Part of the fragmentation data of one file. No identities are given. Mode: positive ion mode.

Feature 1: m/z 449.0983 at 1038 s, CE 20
#MZ;Rel. Int.
71.9131;1
84.9085;1
94.8622;1
97.0837;2
103.8773;1
105.1248;1
181.2337;1
209.0476;4
227.0580;31
239.1486;1
245.0686;4
273.1130;2
281.2692;2
287.0790;4
326.3476;2
353.2764;2
357.0841;4
359.0994;1
372.8286;1
385.0805;6
394.7983;1
403.0903;100

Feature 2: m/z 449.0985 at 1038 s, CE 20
#MZ;Rel. Int.
50.9120;1
74.8770;2
81.9379;2
103.0019;2
105.8488;1
117.9935;2
137.0689;2
209.0471;5
212.7729;2
220.2253;2
227.0580;29
245.0687;5
287.0791;3
301.0003;2
351.9529;2
357.0851;3
373.1360;2
385.0803;6
403.0906;100
404.0879;2
421.1585;7
430.1024;2

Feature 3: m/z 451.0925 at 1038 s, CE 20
#MZ;Rel. Int.
169.1250;5
194.9135;6
221.1532;7
229.0531;9
233.0700;7
240.1669;6
274.1436;7
275.0591;89
275.0901;14
275.1258;17
275.1466;10
275.1626;15
293.0697;100
311.0819;5
317.0697;40
322.2419;9
335.0802;15
347.0803;9
371.0864;5
405.0859;21
433.0804;21
451.0914;40

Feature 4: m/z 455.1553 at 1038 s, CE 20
#MZ;Rel. Int.
55.0421;1
87.9522;1
97.0392;1
105.0076;1
151.0758;100
279.0873;1
279.1237;5
279.1575;13
279.1794;2
297.2923;1
321.0650;3

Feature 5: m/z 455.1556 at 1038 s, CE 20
#MZ;Rel. Int.
77.9939;1
110.8584;1
110.9989;1
151.0758;100
178.2253;2
183.0269;1
216.1300;1
271.1014;1
279.0895;1
279.1236;5
279.1576;8
297.3033;1
299.3697;1
306.0632;1
321.0658;2
322.0720;3
359.7781;1
451.0238;1

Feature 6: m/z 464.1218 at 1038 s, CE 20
#MZ;Rel. Int.
68.9174;6
186.8188;6
200.8422;6
206.7931;6
233.8884;6
235.2329;6
246.0667;20
246.1763;5
251.8998;12
269.9105;7
288.0774;32
300.0780;10
302.0568;8
316.0726;8
328.0717;5
344.0673;9
358.0828;29
386.0786;53
404.0887;100
405.0890;18
408.1778;5
422.0976;7

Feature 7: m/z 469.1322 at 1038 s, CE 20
#MZ;Rel. Int.
85.9964;2
96.0037;2
134.9934;3
164.1690;2
169.0499;13
178.2265;5
191.0813;3
250.0208;3
282.0510;3
292.1097;3
293.0305;3
293.1025;100
293.1335;3
311.0430;3
393.7545;3
454.9454;3

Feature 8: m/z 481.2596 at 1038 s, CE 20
#MZ;Rel. Int.
54.0271;2
60.9295;2
69.0098;2
171.9102;1
180.1039;1
183.8649;1
189.8308;2
211.1559;3
216.7879;2
268.7305;2
287.1274;2
305.1012;5
305.1356;3
305.1547;2
305.1771;3
314.6917;2
402.0730;10
419.9544;2
440.4207;2
481.2623;100

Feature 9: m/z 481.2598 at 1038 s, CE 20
#MZ;Rel. Int.
81.0197;1
90.0683;1
118.0016;2
178.1011;1
178.2287;3
186.0439;2
233.8259;1
256.3055;1
287.1269;1
288.0383;2
301.8752;2
305.1015;2
305.1560;1
305.1847;4
475.5226;1
481.2621;100

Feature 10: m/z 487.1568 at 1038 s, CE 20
#MZ;Rel. Int.
118.0644;25
170.0588;11
194.0586;100
249.0637;20
269.1051;42
283.1208;7
295.0692;6
309.0997;63
311.1155;26
337.0945;39
366.1205;4
368.1367;4
386.1471;17
412.1259;43
487.1575;5

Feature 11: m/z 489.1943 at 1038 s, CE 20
#MZ;Rel. Int.
177.0527;2
279.0981;2
280.0855;2
283.1315;2
297.1086;3
299.1040;1
309.1109;1
312.1941;1
313.1055;2
313.1609;100
314.1374;10
314.1642;8
317.0969;1
327.1209;1
331.1418;5
382.0112;1
449.0315;1
462.0160;2
489.1944;73

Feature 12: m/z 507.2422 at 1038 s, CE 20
#MZ;Rel. Int.
58.0728;2
71.9345;2
75.0353;2
126.0384;2
135.0038;2
158.9343;2
168.8667;2
183.9263;2
188.9323;2
260.2431;2
315.1239;3
331.0822;3
331.1166;16
331.2097;100
331.2328;4
342.1772;2
376.2563;2
427.1612;3
431.9449;2
452.8006;2
500.5114;2
507.2420;88

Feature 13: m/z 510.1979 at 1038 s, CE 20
#MZ;Rel. Int.
54.9066;3
88.0800;5
113.0381;6
134.9002;5
147.9168;6
165.0730;5
243.0996;5
352.2642;5
389.1458;12
405.1652;8
449.8153;5
456.1819;5
490.5312;5
510.1987;100

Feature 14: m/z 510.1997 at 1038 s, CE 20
#MZ;Rel. Int.
59.9225;2
61.9726;2
63.9214;4
63.9394;2
91.0714;3
170.1537;4
273.0992;5
282.0148;4
303.2932;4
329.6692;4
389.1473;12
405.1662;8
497.4355;4
510.2000;100

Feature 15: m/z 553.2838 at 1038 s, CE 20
#MZ;Rel. Int.
138.1189;2
280.1681;2
297.1294;4
327.1576;3
335.6700;2
347.0409;3
377.0839;2
378.7574;4
378.7949;3
385.2379;3
407.4711;3
418.4572;3
492.1588;3
518.9760;3
519.0555;3
553.2831;100

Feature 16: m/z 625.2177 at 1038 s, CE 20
#MZ;Rel. Int.
50.9163;2
80.1057;4
92.8946;4
121.9312;4
178.2250;6
192.1352;3
286.2744;4
303.0224;4
321.1022;5
333.1018;10
342.3737;4
377.0914;100
419.1023;10
437.1125;39
437.1469;18
447.1838;4
449.1844;10
500.0860;5
525.8115;4
545.0387;3

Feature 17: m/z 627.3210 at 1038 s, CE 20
#MZ;Rel. Int.
55.9202;1
200.7809;1
203.1884;2
273.2569;2
309.1340;2
379.0944;2
434.0690;2
605.3201;2
627.3210;100

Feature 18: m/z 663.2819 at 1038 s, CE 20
#MZ;Rel. Int.
58.0350;2
75.9137;1
77.9805;2
82.0660;1
103.0387;5
124.1077;2
188.9393;2
350.8047;2
446.8116;2
466.5169;2
609.7106;2
619.3247;2
663.2815;100

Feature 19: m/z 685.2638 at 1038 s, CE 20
#MZ;Rel. Int.
55.9924;3
104.0085;3
108.9511;3
130.0163;6
141.8318;3
185.9665;5
187.0239;5
189.0907;5
210.7606;5
354.8129;6
586.9106;5
682.7770;6
685.2629;100

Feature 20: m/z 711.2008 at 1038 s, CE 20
#MZ;Rel. Int.
84.1032;2
104.1208;2
178.2273;4
187.9749;2
245.0699;3
270.1331;2
277.0164;2
290.6969;1
303.0998;1
310.1760;2
399.4038;2
415.1645;100
437.2725;2
443.1379;19
483.5884;2
523.0944;8
541.1068;2

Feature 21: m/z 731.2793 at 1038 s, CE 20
#MZ;Rel. Int.
75.1009;5
109.8782;4
155.8375;5
293.7052;4
296.0678;5
369.3391;5
382.0844;5
385.1167;33
403.0917;13
403.1274;100
421.1404;6
445.1391;11
459.1187;4
471.1173;19
501.1284;7
543.1386;12
555.2479;96
561.1494;16
674.8148;4
687.9462;5
713.2703;4
731.2814;10

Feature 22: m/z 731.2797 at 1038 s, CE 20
#MZ;Rel. Int.
61.9752;3
114.9114;5
178.2253;17
181.9074;4
186.1648;4
250.7630;3
325.2644;5
348.6963;4
385.1165;34
403.0909;17
403.1278;100
421.1377;8
445.1385;12
451.8432;4
471.1166;31
509.1985;4
543.1395;14
555.2478;87
561.1478;18
685.5842;4
731.2805;17

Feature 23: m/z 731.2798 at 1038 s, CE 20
#MZ;Rel. Int.
178.2260;6
203.9545;4
345.9629;4
385.1169;34
403.0913;21
403.1279;100
421.1385;10
426.1437;4
431.1246;4
432.4281;4
445.1388;10
451.6648;4
471.1170;26
481.1334;3
501.1269;4
503.3081;4
543.1399;6
555.2482;89
555.8588;3
561.1492;20
621.1439;3
731.2843;15

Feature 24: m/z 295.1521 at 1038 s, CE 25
#MZ;Rel. Int.
85.0287;5
86.0319;1
133.0651;2
147.1167;2
151.0757;1
157.1013;1
159.1169;2
168.9792;1
210.0292;2
211.0265;3
235.1324;1
236.1003;2
241.1224;1
247.1234;65
249.0916;2
251.1616;1
253.0376;2
254.0361;2
272.0468;3
277.1415;3
278.1177;2
295.1522;100

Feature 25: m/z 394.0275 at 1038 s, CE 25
#MZ;Rel. Int.
86.0966;4
120.0807;3
166.0862;4
171.0806;9
178.2148;4
201.1239;31
235.1078;6
247.0400;3
270.8840;3
307.0494;13
325.0067;5
334.9904;17
353.0009;100
353.1288;4
367.0161;3
371.0115;99
371.0706;4
371.1364;4
377.1344;3
385.0280;3
389.0219;14
394.0275;4

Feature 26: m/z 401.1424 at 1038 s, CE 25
#MZ;Rel. Int.
68.0173;3
91.0631;5
103.8729;3
127.9773;3
148.9891;5
152.0119;5
160.0603;4
168.9740;3
184.1657;3
190.8521;5
205.0704;8
225.1098;100
225.1596;10
243.0900;5
267.0908;3
290.2446;4

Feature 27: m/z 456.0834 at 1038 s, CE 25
#MZ;Rel. Int.
93.9665;4
155.9609;5
178.2271;14
208.0292;6
236.0245;16
236.0616;12
254.0715;33
263.0212;7
264.0198;100
276.0563;9
280.0505;8
282.0304;32
291.9873;5
294.0667;5
319.1939;5
322.0612;59
323.0705;40
334.0602;4
352.0729;18
356.0901;5
396.0622;6
432.9397;5

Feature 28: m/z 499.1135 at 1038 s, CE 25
#MZ;Rel. Int.
55.9484;3
95.0453;3
109.8445;3
167.1236;3
167.8127;3
211.0267;5
263.0813;3
297.1007;4
311.1158;3
312.1191;3
319.1301;3
323.0812;9
323.1835;5
329.0909;7
329.1282;3
341.0675;5
341.0914;100
364.1078;10
375.4421;3
405.8986;3
432.5210;3
476.1034;17

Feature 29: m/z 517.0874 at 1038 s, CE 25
#MZ;Rel. Int.
113.8974;2
229.0011;18
247.0115;6
249.1120;4
267.1237;3
269.0689;6
287.0073;7
295.0483;4
297.0641;8
313.0584;3
323.0425;2
323.0626;2
329.1272;2
339.0378;26
341.0538;100
342.0618;3
347.1384;2
357.0482;5
359.0648;3
375.0591;2
401.0756;3
431.0867;2

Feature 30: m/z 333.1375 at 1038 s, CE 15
#MZ;Rel. Int.
83.0217;1
89.0600;1
89.0788;1
128.9049;1
175.1911;1
191.0468;1
258.9901;1
273.1033;2
279.0910;3
287.0923;1
291.0320;1
297.1018;1
311.0114;1
315.1196;1
315.1963;1
324.1600;1
333.1373;100

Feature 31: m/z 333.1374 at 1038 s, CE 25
#MZ;Rel. Int.
83.0215;4
98.9843;3
125.8989;2
138.0097;3
193.0175;3
235.1006;8
245.0698;4
261.0819;3
273.1021;8
279.0907;17
283.0663;2
287.2021;4
290.1915;3
297.1013;4
309.8997;4
317.8781;3
333.1370;100

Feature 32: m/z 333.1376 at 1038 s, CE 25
#MZ;Rel. Int.
83.0218;1
89.0598;1
92.1293;1
139.0554;1
156.0255;1
189.0439;1
198.9722;1
205.0011;1
233.0701;3
235.1005;2
251.0941;1
254.9806;1
273.1029;3
273.1256;2
277.0965;1
279.0912;5
297.1015;2
306.2310;1
309.9009;2
315.1948;2
317.1324;1
333.1374;100

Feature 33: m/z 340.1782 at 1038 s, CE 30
#MZ;Rel. Int.
70.0793;3
80.9479;4
111.0417;5
120.0473;3
122.0058;3
126.0912;12
129.0286;17
142.0361;11
148.0058;3
150.1720;3
153.8333;3
168.9972;11
213.0234;5
256.9083;6
257.0702;3
298.9517;2
299.0412;3
340.1778;100

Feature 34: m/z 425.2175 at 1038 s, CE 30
#MZ;Rel. Int.
84.0423;20
97.0992;15
101.0690;23
125.0942;33
129.0641;38
130.0480;100
142.1208;13
147.0747;52
249.1086;37
249.1454;19
254.1374;13
265.1213;26
271.1642;33
283.1319;92
284.1352;10
285.1002;10
299.1040;16
301.1425;16
350.1744;47
351.1576;15
407.2226;10
425.2147;13

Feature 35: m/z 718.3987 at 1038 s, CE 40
#MZ;Rel. Int.
114.0666;100
139.9147;1
221.0709;1
243.7802;1
296.7198;1
430.3947;1
472.3819;2
544.9377;1
576.3316;1
600.8974;1
684.5402;1
692.3768;1

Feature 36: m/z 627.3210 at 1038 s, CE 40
#MZ;Rel. Int.
74.9695;3
88.0952;3
157.9370;3
159.1169;11
195.1302;3
238.0382;4
263.0609;3
280.9690;3
281.0697;5
298.9016;4
303.0911;7
304.0943;9
305.0970;3
309.9005;3
379.0969;3
394.1118;3
397.0870;3
408.0873;2
451.1325;4
535.6131;3
569.3151;82
627.3207;100

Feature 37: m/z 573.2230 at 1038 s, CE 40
#MZ;Rel. Int.
69.0315;3
71.0601;4
74.9030;4
77.0167;2
93.1038;2
103.9780;2
114.0123;3
121.0704;2
170.9965;4
204.8280;3
227.0596;25
227.0967;4
245.0700;100
263.0803;28
279.0923;4
287.0805;13
303.3797;4
340.0871;3
403.1291;4
405.6615;4
470.1047;3

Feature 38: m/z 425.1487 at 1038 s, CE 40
#MZ;Rel. Int.
56.9648;3
117.0701;3
159.1170;19
163.0753;3
165.0548;3
189.0908;3
193.0539;23
203.1069;4
207.1024;3
211.0645;100
221.1179;2
227.0595;9
229.0751;19
234.0795;2
237.0438;5
245.0698;14
249.1118;5
249.1461;13
255.0531;9
263.0801;3
267.0543;3
267.0937;3

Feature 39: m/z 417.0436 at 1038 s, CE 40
#MZ;Rel. Int.
171.0809;6
215.0022;34
216.0098;5
227.0385;15
233.0127;26
234.0205;14
245.0491;25
259.0859;6
263.0598;6
271.0281;4
289.0391;35
291.0549;5
306.9956;10
307.0497;100
309.0657;5
325.0062;35
325.0602;24
334.9903;10
343.0168;7
353.0012;54
371.0117;49
389.0228;6

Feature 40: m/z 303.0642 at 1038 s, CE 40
#MZ;Rel. Int.
56.9650;26
84.9600;8
90.9479;10
98.9756;44
115.0069;18
116.9862;32
133.0175;13
134.9968;12
152.9999;8
156.9951;9
168.9948;18
171.0111;10
176.9998;7
180.1024;11
187.0055;76
197.0263;8
205.0539;9
225.0212;40
242.0480;18
243.0317;35
260.0585;13
261.0423;100

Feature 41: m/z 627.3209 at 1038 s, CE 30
#MZ;Rel. Int.
95.1212;2
96.9186;2
147.1625;4
159.1177;3
231.8740;4
257.9058;3
303.0896;5
304.0930;4
345.9270;4
377.0919;5
378.0941;5
379.0962;8
390.0564;3
457.1364;9
476.9372;3
510.9748;3
569.3140;5
577.2742;4
627.3204;100

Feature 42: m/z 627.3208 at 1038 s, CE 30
#MZ;Rel. Int.
51.9661;2
97.0035;1
159.1169;3
299.0825;1
304.0953;2
377.0912;4
378.0949;2
379.0963;4
417.2068;2
451.1327;5
469.1434;2
515.5813;2
520.0540;1
569.3159;6
598.3154;2
608.5333;1
627.3204;100

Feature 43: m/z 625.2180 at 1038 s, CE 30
#MZ;Rel. Int.
51.0706;3
82.8751;3
85.9388;3
94.8779;3
124.0414;3
126.9836;2
245.0707;4
249.0411;3
267.0508;5
279.0908;17
297.1009;8
303.0907;33
312.8664;2
321.1013;10
351.6531;3
363.0677;3
377.0912;100
440.5400;3
442.1825;3
449.1857;6
605.8832;2

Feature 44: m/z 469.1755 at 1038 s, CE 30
#MZ;Rel. Int.
70.9901;4
87.9301;4
105.9177;2
169.0496;6
178.2244;5
227.0593;9
237.0807;7
239.0591;14
245.0696;34
255.0910;16
263.0803;10
281.0701;100
281.1073;5
293.1042;11
293.1361;18
293.1730;11
299.0804;41
322.0967;4
327.1685;24
424.3227;3
451.0732;9
457.4659;4

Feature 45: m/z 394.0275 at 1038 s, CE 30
#MZ;Rel. Int.
85.0252;6
88.0393;7
105.9606;7
147.0882;6
182.0493;6
201.1237;11
218.0815;79
218.1179;9
236.0454;7
245.0486;6
279.8084;6
289.0385;15
307.0492;56
324.0931;7
325.0058;7
325.0603;7
327.0207;7
334.9905;22
353.0003;85
370.9822;8
371.0113;100
389.0208;15

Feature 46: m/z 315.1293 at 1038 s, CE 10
#MZ;Rel. Int.
232.9767;1
271.1396;1
271.1650;2
274.9501;1
315.1293;100

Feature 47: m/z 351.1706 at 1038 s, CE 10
#MZ;Rel. Int.
351.1704;100

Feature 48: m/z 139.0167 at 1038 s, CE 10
#MZ;Rel. Int.
56.9651;100
57.0451;5
59.0607;1
81.0446;2
83.0602;1
93.0695;2
97.9909;7
98.0709;4
98.9838;7
111.0546;3
113.9629;2
116.0012;1
116.9711;2
122.0309;3
122.0591;3
122.0704;1

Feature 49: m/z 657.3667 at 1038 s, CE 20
#MZ;Rel. Int.
657.3670;100

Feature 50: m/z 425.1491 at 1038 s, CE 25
#MZ;Rel. Int.
193.0536;6
207.1015;2
211.0642;47
227.0591;4
229.0748;11
231.1016;3
237.0435;36
245.0697;26
249.1111;16
249.1462;15
255.0541;100
263.0802;9
273.0647;11
278.0698;2
407.1373;1
425.1482;43

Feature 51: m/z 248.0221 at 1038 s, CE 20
#MZ;Rel. Int.
153.9925;5
196.9746;10
204.0083;2
206.9957;1
207.0165;5
214.9852;2
219.9906;3
222.0187;3
224.9275;3
225.0059;100
225.0431;3
225.0799;3
243.0165;19
248.0220;22

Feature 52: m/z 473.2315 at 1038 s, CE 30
#MZ;Rel. Int.
60.0799;23
79.0533;9
85.0275;90
93.0690;12
107.0847;13
121.1003;24
122.0262;25
130.0854;31
144.1011;16
148.0960;6
149.0953;15
164.0368;27
167.1059;18
251.1272;100
252.1306;10
280.0862;5
283.1324;6
296.1852;12
297.1670;14
312.2164;7
344.1886;6
473.2317;53

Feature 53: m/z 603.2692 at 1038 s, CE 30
#MZ;Rel. Int.
180.1017;1
227.0587;7
245.0692;43
263.0798;14
357.1375;1
397.1534;1
415.1638;100
416.1666;3

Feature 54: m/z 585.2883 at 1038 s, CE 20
#MZ;Rel. Int.
178.2283;1
315.1286;2
585.2882;100

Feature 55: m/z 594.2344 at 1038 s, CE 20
#MZ;Rel. Int.
215.0340;6
280.0859;63
281.0936;33
298.0961;5
299.1044;27
301.0345;4
324.0760;89
325.0788;7
366.1469;5
367.1308;4
405.1831;4
423.1939;6
425.1473;5
448.2252;35
449.2287;5
490.2362;5
491.2065;5
492.2150;100
493.2181;14
507.2624;6
550.2451;21
551.2510;9

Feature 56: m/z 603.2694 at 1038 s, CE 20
#MZ;Rel. Int.
415.1638;100

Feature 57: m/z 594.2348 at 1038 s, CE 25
#MZ;Rel. Int.
210.0074;7
215.0340;14
240.0670;5
278.0704;15
280.0858;91
281.0937;96
282.0777;8
297.1088;4
298.0956;8
299.1043;91
306.0662;5
322.1206;4
324.0758;100
325.0788;9
366.1473;5
367.1308;7
405.1830;5
423.1932;7
448.2251;63
449.2292;8
492.2151;52
493.2181;8

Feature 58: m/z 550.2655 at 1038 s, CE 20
#MZ;Rel. Int.
374.2330;2
550.2652;100

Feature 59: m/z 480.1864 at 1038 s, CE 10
#MZ;Rel. Int.
203.0698;2
280.0864;1
303.1618;1
304.1538;9
365.0768;1
379.1023;1
439.0694;1
480.1863;100

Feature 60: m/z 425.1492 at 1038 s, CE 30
#MZ;Rel. Int.
159.1171;4
193.0539;19
203.1067;2
207.1015;2
211.0644;100
225.0799;3
227.0594;6
229.0750;20
231.1022;2
234.0801;2
237.0437;40
245.0701;31
249.1113;12
249.1463;21
255.0543;85
263.0808;8
273.0648;8
425.1472;3

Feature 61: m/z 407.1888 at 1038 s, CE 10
#MZ;Rel. Int.
231.0634;2
231.0999;4
407.1890;100

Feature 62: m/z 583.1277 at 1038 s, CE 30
#MZ;Rel. Int.
227.0592;17
245.0699;100
261.0496;2
263.0430;1
263.0804;29
264.0401;14
287.0571;1
287.0917;18
305.1021;1
443.1379;49
462.1094;4
503.0715;4
521.0792;2

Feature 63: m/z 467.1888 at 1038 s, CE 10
#MZ;Rel. Int.
467.1887;100

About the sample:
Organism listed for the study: Homo sapiens
Study: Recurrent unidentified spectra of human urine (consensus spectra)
